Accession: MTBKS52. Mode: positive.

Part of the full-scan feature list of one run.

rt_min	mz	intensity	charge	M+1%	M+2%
16.81	651.666	2.1e1	-	-	-
16.81	485.366	2.0e1	-	-	-
16.81	129.992	1.9e1	-	-	-
16.81	470.473	1.7e1	-	-	-
16.82	646.620	5.7e1	-	-	-
16.82	531.403	3.4e1	-	-	-
16.82	338.342	3.2e1	-	-	-
16.82	688.675	2.9e1	-	-	-
16.82	527.544	2.4e1	-	-	-
16.83	568.580	7.6e1	-	-	-
16.83	579.575	4.7e1	-	-	-
16.83	146.987	3.9e1	-	-	-
16.83	480.454	3.3e1	-	-	-
16.83	700.677	2.5e1	-	-	-
16.83	484.494	2.4e1	-	-	-
16.83	702.683	2.3e1	-	-	-
16.83	541.548	2.1e1	-	-	-
16.84	604.581	7.5e1	-	-	-
16.84	602.564	5.5e1	-	-	-
16.84	572.523	3.7e1	-	-	-
16.84	680.681	3.6e1	-	-	-
16.84	509.474	2.3e1	-	-	-
16.84	739.500	1.8e1	-	-	-
16.84	632.608	6.6e1	-	-	-
16.84	660.640	5.0e1	-	-	-
16.84	631.600	2.8e1	-	-	-
16.84	544.485	1.9e1	-	-	-
16.85	534.508	4.3e1	-	-	-
16.85	656.618	3.3e1	-	-	-
16.85	558.514	2.8e1	-	-	-
16.85	511.515	2.7e1	-	-	-
16.85	704.695	2.6e1	-	-	-
16.86	658.623	4.8e1	-	-	-
16.86	600.549	3.9e1	-	-	-
16.86	484.480	2.3e1	-	-	-
16.87	662.661	4.3e1	-	-	-
16.87	625.662	2.9e1	-	-	-
16.87	357.250	1.8e1	-	-	-
16.88	650.662	4.8e1	-	-	-
16.88	633.619	3.8e1	-	-	-
16.88	546.496	3.3e1	-	-	-
16.88	692.714	3.0e1	-	-	-
16.88	647.627	2.9e1	-	-	-
16.88	667.700	1.8e1	-	-	-
16.89	157.082	7.9e1	-	-	-
16.89	538.538	7.0e1	-	-	-
16.89	537.522	3.4e1	-	-	-
16.89	591.569	3.3e1	-	-	-
16.89	661.653	2.9e1	-	-	-
16.89	555.575	2.5e1	-	-	-
16.89	533.492	2.3e1	-	-	-
16.90	574.536	5.5e1	-	-	-
16.90	614.567	5.3e1	-	-	-
16.90	581.589	5.0e1	-	-	-
16.90	522.508	4.8e1	-	-	-
16.90	595.605	4.7e1	-	-	-
16.90	552.182	4.1e1	-	-	-
16.90	565.545	3.8e1	-	-	-
16.90	551.545	3.1e1	-	-	-
16.90	518.480	2.0e1	-	-	-
16.90	401.946	1.8e1	-	-	-
16.90	564.553	8.4e1	1	52	-
16.90	550.189	8.1e1	-	-	-
16.90	610.622	6.2e1	-	-	-
16.90	539.160	5.1e1	-	-	-
16.90	563.528	3.6e1	-	-	-
16.90	544.113	3.3e1	-	-	-
16.90	557.092	2.8e1	-	-	-
16.90	640.566	2.5e1	-	-	-
16.90	492.460	1.9e1	-	-	-
16.91	618.602	6.5e1	-	-	-
16.91	636.647	6.3e1	-	-	-
16.91	616.574	6.0e1	-	-	-
16.91	622.632	6.0e1	-	-	-
16.91	648.630	5.8e1	-	-	-
16.91	634.868	3.5e1	-	-	-
16.91	520.480	3.4e1	-	-	-
16.91	469.931	2.8e1	-	-	-
16.91	584.512	2.2e1	-	-	-
16.92	562.541	7.8e1	-	-	-
16.92	115.087	6.2e1	-	-	-
16.92	146.984	4.2e1	-	-	-
16.92	143.068	2.7e1	-	-	-
16.92	689.686	2.4e1	-	-	-
16.92	706.711	2.3e1	-	-	-
16.92	186.151	2.0e1	-	-	-
16.92	530.845	1.8e1	-	-	-
16.93	593.589	4.6e1	-	-	-
16.93	603.557	3.1e1	-	-	-
16.93	494.471	2.9e1	-	-	-
16.93	702.700	2.8e1	-	-	-
16.94	510.504	4.4e1	-	-	-
16.94	574.528	4.4e1	-	-	-
16.94	546.506	2.8e1	-	-	-
16.94	647.645	2.5e1	-	-	-
16.94	490.446	1.9e1	-	-	-
16.94	938.772	1.7e1	-	-	-
16.95	662.652	5.0e1	-	-	-
16.95	549.518	3.4e1	-	-	-
16.95	572.517	3.0e1	-	-	-
16.95	702.870	2.7e1	-	-	-
16.95	634.626	6.9e1	-	-	-
16.95	512.518	3.7e1	-	-	-
16.95	480.455	2.2e1	-	-	-
16.96	129.992	2.4e1	-	-	-
16.96	631.611	2.2e1	-	-	-
16.96	143.071	2.0e1	-	-	-
16.96	714.696	1.8e1	-	-	-
16.97	596.610	8.0e1	-	-	-
16.97	574.539	4.5e1	-	-	-
16.97	553.564	3.8e1	-	-	-
16.97	651.650	3.2e1	-	-	-
16.97	561.521	3.0e1	-	-	-
16.97	686.660	2.5e1	-	-	-
16.97	547.513	1.9e1	-	-	-
16.97	507.476	1.7e1	-	-	-
16.98	157.087	6.1e1	-	-	-
16.98	526.536	5.2e1	1	41	-
16.98	607.594	5.0e1	-	-	-
16.98	957.550	4.9e1	-	-	-
16.98	609.613	4.6e1	-	-	-
16.98	664.669	4.3e1	-	-	-
16.98	589.544	3.6e1	-	-	-
16.98	542.573	2.8e1	-	-	-
16.98	615.561	2.4e1	-	-	-
16.98	103.954	2.2e1	-	-	-
16.98	611.645	2.1e1	-	-	-
16.99	591.561	3.9e1	-	-	-
16.99	414.272	3.0e1	-	-	-
16.99	537.907	1.9e1	-	-	-
17.00	630.599	4.7e1	-	-	-
17.00	579.567	4.2e1	-	-	-
17.00	480.462	2.2e1	-	-	-
17.01	707.178	5.2e1	-	-	-
17.01	709.160	1.9e1	-	-	-
17.01	673.901	1.7e1	-	-	-
17.01	1163.533	2.9e1	-	-	-
17.01	631.588	2.8e1	-	-	-
17.01	466.432	2.7e1	-	-	-
17.01	1066.581	2.5e1	-	-	-
17.02	675.667	6.6e1	-	-	-
17.02	406.336	5.8e1	-	-	-
17.02	637.633	2.9e1	-	-	-
17.02	494.470	2.6e1	-	-	-
17.03	312.328	7.9e1	-	-	-
17.03	618.604	7.0e1	-	-	-
17.03	674.656	4.8e1	-	-	-
17.03	634.874	3.7e1	-	-	-
17.03	586.539	3.1e1	-	-	-
17.03	598.608	2.9e1	-	-	-
17.04	622.623	7.5e1	-	-	-
17.04	554.562	7.1e1	-	-	-
17.04	548.521	6.4e1	-	-	-
17.04	157.084	5.5e1	-	-	-
17.04	638.656	5.2e1	-	-	-
17.04	615.549	3.3e1	-	-	-
17.04	702.857	3.0e1	-	-	-
17.04	1001.520	2.8e1	-	-	-
17.04	625.648	2.5e1	-	-	-
17.04	533.485	2.3e1	-	-	-
17.04	869.438	1.8e1	-	-	-
17.04	976.561	1.8e1	-	-	-
17.05	510.497	5.9e1	-	-	-
17.05	607.605	5.4e1	-	-	-
17.05	616.586	5.1e1	-	-	-
17.05	915.461	3.0e1	-	-	-
17.05	895.480	2.5e1	-	-	-
17.05	507.464	1.9e1	-	-	-
17.06	567.568	4.8e1	-	-	-
17.06	496.483	4.6e1	-	-	-
17.06	651.664	3.4e1	-	-	-
17.06	584.620	3.2e1	-	-	-
17.06	570.476	3.0e1	-	-	-
17.06	421.341	2.2e1	-	-	-
17.06	671.620	2.0e1	-	-	-
17.06	486.499	1.8e1	-	-	-
17.06	355.280	1.7e1	-	-	-
17.06	526.526	5.5e1	-	-	-
17.06	605.577	4.3e1	-	-	-
17.06	633.609	4.3e1	-	-	-
17.06	492.462	2.2e1	-	-	-
17.06	521.487	2.0e1	-	-	-
17.07	524.519	6.5e1	-	-	-
17.07	560.521	5.2e1	-	-	-
17.07	1095.534	2.9e1	-	-	-
17.07	103.957	2.5e1	-	-	-
17.08	536.516	6.9e1	-	-	-
17.08	581.589	6.4e1	-	-	-
17.08	510.504	5.2e1	-	-	-
17.08	667.695	2.3e1	-	-	-
17.08	427.320	2.1e1	-	-	-
17.09	646.636	8.0e1	-	-	-
17.09	595.604	5.3e1	-	-	-
17.09	534.501	5.1e1	-	-	-
17.09	734.798	3.5e1	-	-	-
17.09	528.558	2.6e1	-	-	-
17.09	378.339	1.9e1	-	-	-
17.10	540.550	6.8e1	-	-	-
17.10	588.552	6.4e1	-	-	-
17.10	662.662	6.1e1	-	-	-
